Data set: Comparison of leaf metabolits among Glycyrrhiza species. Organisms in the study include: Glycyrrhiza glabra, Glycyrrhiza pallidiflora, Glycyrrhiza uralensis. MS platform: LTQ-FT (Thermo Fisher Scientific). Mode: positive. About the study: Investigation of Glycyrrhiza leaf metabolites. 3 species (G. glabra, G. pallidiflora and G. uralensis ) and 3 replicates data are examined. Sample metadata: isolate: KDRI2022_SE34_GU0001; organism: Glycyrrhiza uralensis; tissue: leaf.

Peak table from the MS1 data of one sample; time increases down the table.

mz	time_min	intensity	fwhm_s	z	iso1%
381.036	32.96	1.7e4	112	-	-
276.058	32.96	1.5e4	11	-	-
1124.233	32.99	1.9e4	17	-	-
379.039	33.01	3.3e4	13	-	-
380.033	33.04	8.1e4	70	-	-
378.028	33.04	2.4e4	10	-	-
810.902	33.04	2.0e4	31	-	-
595.068	33.04	1.5e4	16	-	-
479.119	33.06	3.9e4	10	-	-
983.212	33.06	3.2e4	7	1	57
1005.194	33.06	3.1e4	9	1	50
271.188	33.06	2.8e4	24	-	-
433.100	33.08	3.8e4	10	1	21
905.201	33.08	3.0e4	9	1	44
949.263	33.11	2.1e4	10	1	41
457.074	33.11	2.1e4	6	-	-
624.203	33.11	1.6e4	10	1	47
435.093	33.16	9.4e4	12	1	21
603.096	33.16	3.6e4	12	-	-
581.127	33.16	1.7e4	9	-	-
543.242	33.20	2.1e4	13	1	35
886.409	33.23	6.0e4	9	1	47
891.365	33.23	4.2e4	9	1	48
538.286	33.23	2.2e4	19	-	-
545.275	33.23	1.7e4	9	-	-
869.383	33.23	1.6e4	9	-	-
626.245	33.25	4.1e4	11	1	32
609.219	33.27	5.0e4	11	1	39
498.255	33.30	9.4e4	10	1	19
463.218	33.30	3.3e4	10	-	-
730.257	33.30	2.3e4	10	-	-
943.274	33.32	2.1e4	10	-	-
735.212	33.32	1.6e4	9	-	-
554.188	33.35	6.2e4	10	1	23
559.143	33.35	4.8e4	10	1	23
537.161	33.35	4.2e4	11	1	35
555.112	33.35	2.5e4	9	-	-
533.130	33.37	8.4e4	10	1	22
308.002	33.37	4.3e4	9	-	-
438.234	33.37	2.8e4	9	-	-
932.378	33.37	2.5e4	9	-	-
490.229	33.37	1.7e4	7	-	-
833.250	33.42	7.7e4	11	1	41
285.058	33.42	4.2e4	7	-	-
471.075	33.42	4.0e4	13	1	30
443.189	33.42	3.0e4	11	-	-
828.247	33.42	2.7e4	10	1	42
1057.384	33.42	2.3e4	11	1	51
649.161	33.42	1.9e4	7	2	72
833.201	33.42	1.8e4	9	1	45
371.207	33.42	1.6e4	10	-	-
468.082	33.44	3.3e4	9	-	-
914.238	33.44	3.1e4	9	1	47
919.135	33.44	2.0e4	9	1	43
631.176	33.44	1.9e4	9	1	28
828.276	33.44	1.9e4	10	1	58
287.055	33.47	3.2e4	11	-	-
285.058	33.49	3.1e4	7	-	-
609.182	33.51	3.3e4	10	1	39
378.025	33.56	2.7e4	7	-	-
271.188	33.56	2.7e4	28	-	-
540.613	33.56	1.9e4	40	3	50
609.272	33.61	1.5e4	11	-	-
1123.681	33.63	6.9e4	60	-	-
376.028	33.63	3.8e4	89	-	-
609.294	33.63	3.0e4	37	-	-
1118.727	33.63	1.8e4	61	-	-
378.026	33.66	3.5e4	36	-	-
873.211	33.66	1.5e4	8	-	-
388.150	33.68	4.7e4	10	1	19
393.121	33.68	2.7e4	11	-	-
758.288	33.68	1.8e4	7	-	-
353.123	33.68	1.8e4	7	-	-
435.093	33.68	1.7e4	10	-	-
533.130	33.70	3.0e4	12	1	32
393.105	33.70	2.6e4	12	1	27
1125.688	33.70	1.8e4	54	-	-
763.244	33.70	1.7e4	7	-	-
390.107	33.70	1.5e4	11	-	-
746.309	33.75	5.2e4	10	1	33
729.283	33.75	2.5e4	10	-	-
667.298	33.75	1.6e4	10	-	-
811.922	33.75	1.5e4	70	-	-
751.265	33.77	5.4e4	10	1	26
492.244	33.77	2.0e4	10	-	-
611.288	33.77	1.9e4	66	-	-
497.200	33.79	1.8e4	14	-	-
1119.728	33.79	1.6e4	17	-	-
377.042	33.82	3.7e4	23	-	-
271.188	33.82	2.3e4	13	-	-
469.354	33.82	2.1e4	60	1	31
933.268	33.82	2.1e4	6	-	-
932.378	33.84	6.0e4	9	1	47
803.205	33.84	3.9e4	9	-	-
937.334	33.87	4.2e4	9	1	47
441.174	33.89	1.6e4	9	-	-
904.347	33.91	3.5e4	9	-	-
962.388	33.91	2.9e4	7	-	-
967.345	33.91	2.9e4	7	-	-
909.303	33.91	2.2e4	9	-	-
